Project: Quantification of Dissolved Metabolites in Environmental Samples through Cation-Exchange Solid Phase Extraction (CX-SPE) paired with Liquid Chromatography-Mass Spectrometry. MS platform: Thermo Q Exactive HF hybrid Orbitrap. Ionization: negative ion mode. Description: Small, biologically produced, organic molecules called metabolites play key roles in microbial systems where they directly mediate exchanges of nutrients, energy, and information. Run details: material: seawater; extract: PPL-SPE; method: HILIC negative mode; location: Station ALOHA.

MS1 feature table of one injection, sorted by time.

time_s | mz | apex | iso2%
789 | 131.043 | 3.9e4 | -
790 | 103.003 | 2.0e5 | -
792 | 61.017 | 1.2e5 | -
792 | 144.975 | 1.1e5 | -
794 | 159.011 | 4.0e4 | -
794 | 192.914 | 4.0e4 | -
795 | 99.008 | 3.8e4 | -
796 | 61.004 | 4.6e4 | -
796 | 246.898 | 4.2e4 | -
797 | 114.935 | 1.0e5 | -
797 | 204.913 | 8.1e4 | -
798 | 244.084 | 3.7e4 | -
800 | 212.019 | 5.6e4 | -
802 | 227.311 | 3.8e4 | -
803 | 200.094 | 9.0e4 | -
803 | 174.067 | 7.4e4 | -
803 | 377.984 | 5.0e4 | -
804 | 82.005 | 1.2e5 | -
805 | 338.985 | 7.7e4 | -
806 | 166.957 | 1.4e5 | -
806 | 125.899 | 9.3e4 | -
806 | 120.021 | 8.3e4 | -
806 | 212.015 | 5.0e4 | -
806 | 152.986 | 4.8e4 | -
806 | 339.201 | 4.5e4 | -
806 | 108.044 | 3.8e4 | -
807 | 115.003 | 1.5e5 | -
807 | 400.869 | 1.0e5 | -
807 | 166.062 | 8.6e4 | -
807 | 163.024 | 8.3e4 | -
807 | 244.906 | 7.9e4 | -
807 | 112.039 | 5.8e4 | -
807 | 207.088 | 4.5e4 | -
807 | 94.040 | 4.3e4 | -
807 | 61.028 | 3.9e4 | -
808 | 107.037 | 6.7e4 | -
808 | 135.030 | 6.3e4 | -
810 | 146.965 | 1.1e5 | -
810 | 181.014 | 7.0e4 | -
812 | 61.017 | 1.7e5 | -
812 | 139.006 | 1.1e5 | -
814 | 217.072 | 7.5e4 | -
814 | 136.942 | 5.1e4 | -
815 | 114.935 | 1.0e5 | -
815 | 180.926 | 4.6e4 | -
817 | 116.928 | 2.1e5 | -
818 | 135.067 | 8.0e4 | -
819 | 219.088 | 3.9e4 | -
820 | 188.939 | 2.5e5 | -
820 | 139.006 | 8.1e4 | -
820 | 61.027 | 6.3e4 | -
820 | 312.902 | 3.8e4 | -
821 | 114.935 | 9.3e4 | -
821 | 134.054 | 3.8e4 | -
825 | 114.935 | 1.2e5 | -
827 | 61.017 | 1.2e5 | -
828 | 139.006 | 8.3e4 | -
828 | 123.067 | 3.8e4 | -
829 | 281.052 | 7.8e4 | -
829 | 110.939 | 5.4e4 | -
830 | 136.942 | 9.2e4 | -
831 | 139.006 | 8.5e4 | -
831 | 268.925 | 7.6e4 | -
832 | 227.031 | 1.1e5 | -
834 | 136.942 | 9.8e4 | -
834 | 125.899 | 8.7e4 | -
835 | 74.993 | 1.9e5 | -
835 | 334.897 | 1.6e5 | -
835 | 139.006 | 9.6e4 | -
835 | 116.959 | 6.3e4 | -
838 | 114.935 | 1.2e5 | -
838 | 229.072 | 4.0e4 | -
838 | 258.922 | 3.8e4 | -
841 | 90.970 | 1.3e5 | -
842 | 218.068 | 5.3e4 | -
843 | 61.017 | 1.8e5 | -
843 | 125.900 | 6.9e4 | -
847 | 140.965 | 5.9e4 | -
847 | 136.942 | 5.5e4 | -
847 | 199.074 | 5.0e4 | -
848 | 93.020 | 4.6e4 | -
849 | 61.027 | 5.3e4 | -
850 | 283.639 | 5.7e4 | -
850 | 157.011 | 5.2e4 | -
851 | 138.030 | 8.2e4 | -
851 | 227.311 | 4.0e4 | -
851 | 135.067 | 7.1e4 | -
851 | 123.019 | 6.6e4 | -
851 | 149.054 | 5.8e4 | -
851 | 112.039 | 5.4e4 | -
851 | 241.085 | 5.4e4 | -
851 | 227.105 | 4.7e4 | -
851 | 164.065 | 3.8e4 | -
852 | 166.062 | 8.8e4 | -
852 | 140.046 | 8.3e4 | -
853 | 156.041 | 3.8e4 | -
855 | 139.006 | 1.0e5 | -
855 | 246.930 | 7.6e4 | -
855 | 147.056 | 4.1e4 | -
855 | 139.975 | 4.1e4 | -
856 | 149.009 | 1.5e5 | -
856 | 212.019 | 6.2e4 | -
857 | 180.958 | 7.1e4 | -
858 | 114.935 | 1.0e5 | -
858 | 219.089 | 3.8e4 | -
859 | 200.986 | 5.9e4 | -
859 | 61.027 | 5.3e4 | -
859 | 187.098 | 4.1e4 | -
859 | 135.038 | 3.8e4 | -
859 | 61.004 | 3.8e4 | -
860 | 231.088 | 6.5e4 | -
862 | 85.040 | 9.7e4 | -
862 | 212.133 | 5.4e4 | -
862 | 164.035 | 3.7e4 | -
863 | 66.009 | 2.7e5 | -
863 | 111.019 | 1.5e5 | -
863 | 69.008 | 9.4e4 | -
863 | 160.062 | 8.4e4 | -
863 | 139.051 | 8.2e4 | -
863 | 150.030 | 7.4e4 | -
863 | 137.046 | 5.1e4 | -
863 | 126.030 | 4.6e4 | -
863 | 115.014 | 4.3e4 | -
863 | 235.122 | 4.1e4 | -
863 | 97.003 | 3.8e4 | -
864 | 61.027 | 5.2e4 | -
865 | 61.017 | 6.0e4 | -
865 | 227.314 | 4.0e4 | -
866 | 217.072 | 6.1e4 | -
867 | 161.083 | 8.5e4 | -
867 | 104.024 | 5.9e4 | -
868 | 117.020 | 4.5e4 | -
870 | 93.045 | 4.1e4 | -
871 | 96.008 | 1.0e5 | -
871 | 135.019 | 5.1e4 | -
871 | 141.066 | 4.9e4 | -
871 | 149.035 | 3.8e4 | -
872 | 61.027 | 6.4e4 | -
873 | 94.992 | 9.8e4 | -
874 | 264.900 | 1.0e5 | -
875 | 110.969 | 4.2e4 | -
876 | 299.078 | 4.4e4 | -
877 | 224.906 | 1.9e5 | -
877 | 210.972 | 1.9e5 | -
877 | 243.088 | 7.5e4 | -
877 | 287.954 | 6.0e4 | -
877 | 300.867 | 5.8e4 | -
877 | 198.954 | 5.5e4 | -
878 | 270.940 | 2.0e5 | -
878 | 260.874 | 1.6e5 | -
878 | 119.024 | 1.3e5 | -
878 | 203.056 | 1.3e5 | -
878 | 231.051 | 6.6e4 | -
878 | 118.998 | 5.5e4 | -
878 | 245.067 | 4.3e4 | -
878 | 357.084 | 3.8e4 | -
878 | 341.089 | 3.7e4 | -
879 | 238.892 | 1.6e5 | -
880 | 119.061 | 1.4e5 | -
881 | 133.040 | 1.3e5 | -
882 | 134.915 | 2.6e5 | -
882 | 218.913 | 2.1e5 | -
882 | 184.007 | 1.7e5 | -
882 | 138.970 | 1.4e5 | -
883 | 93.008 | 2.4e5 | -
883 | 406.016 | 2.4e5 | -
883 | 227.314 | 2.2e5 | -
883 | 316.873 | 1.9e5 | -
884 | 67.029 | 2.5e5 | -
884 | 123.901 | 2.3e5 | -
884 | 470.898 | 1.9e5 | -
884 | 217.909 | 1.8e5 | -
884 | 410.998 | 1.3e5 | -
885 | 100.959 | 2.4e5 | -
885 | 506.970 | 2.1e5 | -
885 | 198.927 | 2.0e5 | -
885 | 114.935 | 1.4e5 | -
885 | 124.954 | 1.2e5 | -
886 | 87.044 | 2.2e5 | -
886 | 284.268 | 2.2e5 | -
886 | 73.028 | 1.8e5 | -
886 | 180.942 | 1.7e5 | -
886 | 93.034 | 1.6e5 | -
886 | 194.978 | 1.6e5 | -
886 | 61.017 | 2.2e5 | -
886 | 194.224 | 1.4e5 | -
886 | 195.634 | 1.3e5 | -
887 | 97.029 | 2.7e5 | -
887 | 205.160 | 2.4e5 | -
887 | 528.952 | 2.0e5 | -
887 | 337.907 | 1.7e5 | -
887 | 96.935 | 1.6e5 | -
887 | 176.933 | 1.5e5 | -
887 | 152.917 | 8.7e4 | -
888 | 215.074 | 2.5e5 | -
888 | 156.996 | 1.8e5 | -
888 | 61.027 | 1.8e5 | -
889 | 111.019 | 2.2e5 | -
889 | 100.039 | 1.9e5 | -
889 | 133.040 | 1.8e5 | -
